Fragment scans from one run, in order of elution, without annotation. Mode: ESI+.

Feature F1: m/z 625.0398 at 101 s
# m/z, relative abundance (%)
477.990, 5
540.007, 11
558.018, 4
622.029, 100
623.032, 17

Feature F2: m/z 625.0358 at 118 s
# m/z, relative abundance (%)
477.989, 5
540.007, 12
558.017, 4
622.029, 100
623.033, 18

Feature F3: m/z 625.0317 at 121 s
# m/z, relative abundance (%)
477.989, 5
540.006, 11
558.017, 4
622.029, 100
623.032, 18

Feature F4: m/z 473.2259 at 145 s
# m/z, relative abundance (%)
116.071, 8
122.060, 5
179.082, 4
195.077, 61
196.081, 5
213.085, 5
223.071, 100
224.074, 12
276.136, 3
294.144, 6
322.139, 4

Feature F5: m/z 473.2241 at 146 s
# m/z, relative abundance (%)
116.070, 16
195.076, 65
196.078, 7
213.088, 3
223.071, 100
224.074, 10
294.148, 7
322.140, 8
327.123, 3

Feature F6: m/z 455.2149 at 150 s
# m/z, relative abundance (%)
116.070, 14
120.044, 4
124.037, 3
132.064, 11
133.078, 4
166.050, 7
170.096, 4
195.076, 86
196.077, 7
213.089, 5
223.071, 100
224.073, 12
232.143, 7
237.125, 4
254.074, 4
294.148, 6
411.211, 5

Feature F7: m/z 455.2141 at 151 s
# m/z, relative abundance (%)
116.070, 11
122.061, 5
195.076, 74
196.081, 6
223.072, 100
224.074, 13
225.076, 3
294.146, 9
322.141, 7

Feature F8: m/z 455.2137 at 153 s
# m/z, relative abundance (%)
116.071, 13
122.060, 3
166.050, 5
195.077, 80
196.080, 9
213.088, 4
223.072, 100
224.074, 16
232.146, 4
294.145, 7
322.139, 5

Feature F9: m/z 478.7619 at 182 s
# m/z, relative abundance (%)
70.065, 98
84.044, 30
86.097, 56
101.072, 42
102.054, 18
115.088, 33
129.067, 17
157.099, 86
158.094, 36
167.081, 18
175.119, 100
181.064, 15
185.092, 30
196.143, 23
197.129, 62
198.125, 16
200.139, 22
214.156, 29
215.140, 20
225.123, 18
226.081, 16
226.121, 46
228.133, 17
243.137, 20
244.095, 33
271.175, 24
278.117, 11
288.203, 18
294.146, 21
313.144, 15
357.177, 25
385.221, 22
402.244, 33
426.732, 18
435.244, 19
435.746, 24

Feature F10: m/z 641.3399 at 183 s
# m/z, relative abundance (%)
72.080, 9
127.086, 16
129.105, 4
136.077, 10
143.122, 5
162.057, 6
173.126, 4
197.129, 11
200.128, 9
206.117, 32
216.104, 7
217.156, 20
233.130, 18
234.112, 29
235.146, 29
236.149, 12
244.095, 22
256.165, 8
261.124, 100
262.125, 22
332.192, 5
358.177, 11
360.188, 21
477.270, 14
478.270, 5
602.027, 5
622.022, 4

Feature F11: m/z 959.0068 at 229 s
# m/z, relative abundance (%)
86.097, 4
101.071, 6
185.092, 4
216.098, 9
228.134, 7
229.119, 7
234.125, 7
246.146, 13
262.118, 8
295.140, 11
313.150, 14
316.153, 3
333.177, 5
375.202, 9
412.221, 6
413.206, 6
430.230, 100
431.232, 22
432.238, 3
446.239, 3
543.312, 8
758.401, 4
959.010, 5

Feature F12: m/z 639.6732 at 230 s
# m/z, relative abundance (%)
70.067, 5
84.043, 5
86.098, 21
101.072, 11
118.087, 5
120.080, 14
129.101, 7
157.096, 9
167.071, 36
172.074, 6
175.086, 10
181.051, 100
182.054, 9
183.110, 10
184.108, 9
185.090, 14
202.117, 6
209.083, 26
216.098, 13
217.094, 8
228.137, 19
229.119, 8
234.124, 56
246.142, 10
247.115, 7
262.119, 12
295.140, 13
313.149, 12
316.165, 14
357.198, 7
375.201, 16
376.207, 12
413.202, 22
430.232, 24
431.226, 10
602.023, 8

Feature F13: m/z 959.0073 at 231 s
# m/z, relative abundance (%)
70.064, 5
86.097, 5
120.082, 5
173.090, 4
181.055, 5
216.098, 17
228.131, 14
229.126, 13
234.129, 8
246.147, 13
262.120, 13
295.143, 16
296.145, 4
313.155, 13
314.134, 4
330.180, 4
333.174, 13
375.204, 8
412.217, 4
430.233, 100
431.235, 24
432.240, 8
446.241, 5
523.769, 6
543.318, 9
623.825, 5
679.347, 5
714.368, 4
734.886, 4
744.398, 4
785.942, 4
959.002, 5

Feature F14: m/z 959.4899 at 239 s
# m/z, relative abundance (%)
185.092, 3
216.098, 10
228.134, 9
229.119, 8
234.124, 4
246.145, 12
262.120, 7
295.140, 13
313.152, 19
316.151, 3
333.179, 7
375.205, 9
412.220, 6
413.206, 7
430.230, 100
431.234, 23
432.237, 3
446.243, 4
543.315, 7
758.403, 5

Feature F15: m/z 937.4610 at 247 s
# m/z, relative abundance (%)
229.095, 20
245.130, 7
309.089, 5
326.117, 9
332.166, 8
343.135, 11
359.187, 4
390.212, 8
559.253, 5
570.248, 5
592.308, 5
657.266, 5
691.379, 5
744.354, 7
841.414, 100
842.416, 35
843.415, 19
844.414, 5
917.418, 7
934.442, 9
937.465, 13

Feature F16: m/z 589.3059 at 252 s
# m/z, relative abundance (%)
343.166, 100
344.170, 19
466.235, 10
467.240, 8

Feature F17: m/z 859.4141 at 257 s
# m/z, relative abundance (%)
70.065, 4
229.092, 7
234.108, 12
302.147, 4
323.173, 10
354.144, 4
355.159, 4
411.164, 4
442.195, 4
452.211, 8
479.228, 7
539.240, 7
540.242, 4
570.237, 5
588.262, 6
589.284, 4
662.276, 4
685.313, 100
686.320, 37
687.327, 10
691.388, 5

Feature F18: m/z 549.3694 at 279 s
# m/z, relative abundance (%)
115.959, 5
173.134, 5
463.222, 6
499.225, 5
531.355, 27
532.362, 11
547.355, 15
549.369, 100

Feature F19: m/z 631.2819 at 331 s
# m/z, relative abundance (%)
180.105, 7
204.035, 6
222.051, 6
303.174, 8
329.117, 69
330.121, 20
341.119, 21
347.127, 89
348.133, 20
359.122, 11
365.139, 56
366.142, 12
377.134, 5
382.119, 7
383.129, 7
400.131, 6
401.139, 6
452.181, 22
453.186, 5
463.242, 5
506.198, 16
507.207, 6
508.216, 28
509.219, 5
629.404, 25
631.279, 100

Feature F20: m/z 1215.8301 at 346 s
# m/z, relative abundance (%)
435.248, 37
436.254, 10
819.507, 58
820.511, 62
821.521, 100
822.525, 48
823.537, 24
824.534, 9
825.526, 34
826.530, 20
827.537, 5
837.517, 3
838.527, 3

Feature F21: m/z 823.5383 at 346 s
# m/z, relative abundance (%)
309.258, 16
355.264, 14
356.270, 5
373.274, 24
391.281, 9
410.263, 5
413.267, 28
414.272, 6
417.237, 7
429.244, 100
430.245, 71
431.248, 31
432.247, 8
433.236, 8
435.249, 100
436.254, 19
437.254, 5
447.243, 12
448.246, 5
465.255, 16
466.257, 11
624.368, 11
624.876, 23
625.372, 8
625.874, 5
632.355, 10
633.364, 6
771.505, 5
787.512, 10
805.521, 61
806.526, 32
807.521, 11
819.508, 16
820.508, 41
821.518, 56
823.542, 6

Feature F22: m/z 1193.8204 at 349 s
# m/z, relative abundance (%)
413.267, 100
414.270, 26
415.273, 4
803.543, 13
804.546, 7

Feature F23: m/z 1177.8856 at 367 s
# m/z, relative abundance (%)
339.269, 7
357.280, 100
358.283, 28
359.286, 4
375.290, 20
376.293, 5
767.582, 3
785.593, 16
786.596, 9

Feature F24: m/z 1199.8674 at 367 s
# m/z, relative abundance (%)
413.267, 5
415.283, 100
416.286, 26
417.289, 4
433.293, 12
807.575, 18
808.579, 10

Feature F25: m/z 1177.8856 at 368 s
# m/z, relative abundance (%)
339.269, 8
357.280, 100
358.283, 35
359.286, 4
375.290, 22
376.293, 6
767.582, 3
785.593, 17
786.596, 9

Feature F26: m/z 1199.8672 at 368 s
# m/z, relative abundance (%)
413.267, 39
414.270, 11
415.283, 100
416.286, 25
417.289, 4
433.293, 12
434.297, 3
807.574, 16
808.578, 8

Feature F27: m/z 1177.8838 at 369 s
# m/z, relative abundance (%)
339.269, 6
355.264, 4
357.279, 100
358.283, 28
359.286, 3
373.274, 6
375.290, 16
376.293, 4
785.592, 9
786.597, 5

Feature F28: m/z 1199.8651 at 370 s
# m/z, relative abundance (%)
413.267, 100
414.270, 30
415.282, 72
416.286, 19
433.294, 9
807.573, 9
808.577, 5

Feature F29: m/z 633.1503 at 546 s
# m/z, relative abundance (%)
73.046, 6
123.043, 3
197.077, 3
223.064, 5
223.089, 3
225.061, 4
226.951, 3
285.007, 4
287.006, 3
300.064, 5
355.072, 4
356.068, 3
357.064, 10
360.034, 3
633.150, 100

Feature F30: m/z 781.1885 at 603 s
# m/z, relative abundance (%)
123.042, 3
223.064, 5
224.062, 3
233.025, 2
287.009, 3
299.064, 5
301.062, 4
355.071, 5
356.077, 5
357.067, 3
359.033, 2
361.036, 2
372.103, 3
373.091, 2
418.991, 2
437.176, 2
778.832, 3
781.185, 100

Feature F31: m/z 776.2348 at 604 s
# m/z, relative abundance (%)
123.040, 6
167.056, 7
207.036, 8
223.063, 17
224.063, 12
225.042, 7
233.027, 7
237.110, 8
265.112, 6
267.015, 6
281.055, 24
282.049, 10
285.011, 20
297.089, 10
299.064, 46
341.020, 13
355.071, 100
356.071, 37
357.068, 18
359.031, 27
360.027, 21
361.032, 9
371.104, 32
372.106, 11
429.085, 22
430.092, 12
445.119, 7
446.126, 6
772.495, 6

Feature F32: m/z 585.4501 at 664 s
# m/z, relative abundance (%)
107.966, 4
123.041, 9
132.988, 4
137.058, 9
158.964, 4
163.000, 4
175.035, 6
181.084, 4
223.091, 4
225.076, 5
235.129, 6
237.109, 7
297.132, 4
307.155, 3
309.127, 4
311.144, 4
399.066, 3
529.392, 8
582.373, 11
583.292, 6
583.375, 7
585.447, 100

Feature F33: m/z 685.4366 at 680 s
# m/z, relative abundance (%)
685.308, 1
685.437, 100

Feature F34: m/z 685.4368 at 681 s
# m/z, relative abundance (%)
685.436, 100

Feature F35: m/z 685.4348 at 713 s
# m/z, relative abundance (%)
90.978, 8
123.042, 4
137.059, 3
158.963, 5
179.069, 4
195.102, 4
216.922, 7
218.918, 4
226.950, 10
235.129, 3
294.052, 4
323.145, 4
683.436, 3
685.435, 100

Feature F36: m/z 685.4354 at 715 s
# m/z, relative abundance (%)
90.977, 5
123.043, 12
137.056, 5
156.987, 4
158.963, 13
162.999, 4
181.078, 5
195.096, 4
197.076, 4
209.080, 4
210.080, 4
216.921, 17
218.924, 5
226.953, 17
243.947, 4
683.370, 6
683.437, 4
683.637, 8
685.434, 100

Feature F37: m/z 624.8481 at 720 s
# m/z, relative abundance (%)
158.963, 3
216.923, 6
226.952, 8
393.973, 4
477.989, 5
540.008, 16
558.019, 5
622.030, 100
623.033, 19

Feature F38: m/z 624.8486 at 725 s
# m/z, relative abundance (%)
158.965, 4
216.924, 5
226.951, 8
475.992, 3
477.988, 5
540.006, 10
558.017, 4
622.030, 100
623.035, 16

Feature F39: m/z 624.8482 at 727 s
# m/z, relative abundance (%)
216.923, 5
226.952, 5
477.988, 5
540.011, 11
622.030, 100
623.033, 15

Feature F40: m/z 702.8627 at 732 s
# m/z, relative abundance (%)
90.977, 10
158.964, 32
226.951, 100
227.955, 4
236.908, 3
280.895, 13
294.942, 7
308.893, 4
362.925, 10
430.914, 10

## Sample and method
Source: Acinonyx jubatus
Instrument: maXis
Run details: health: healthy; material: feces; treatment: diet change to new meat diet; method: C18 positive ESI maXis; time: DAY 21
Title: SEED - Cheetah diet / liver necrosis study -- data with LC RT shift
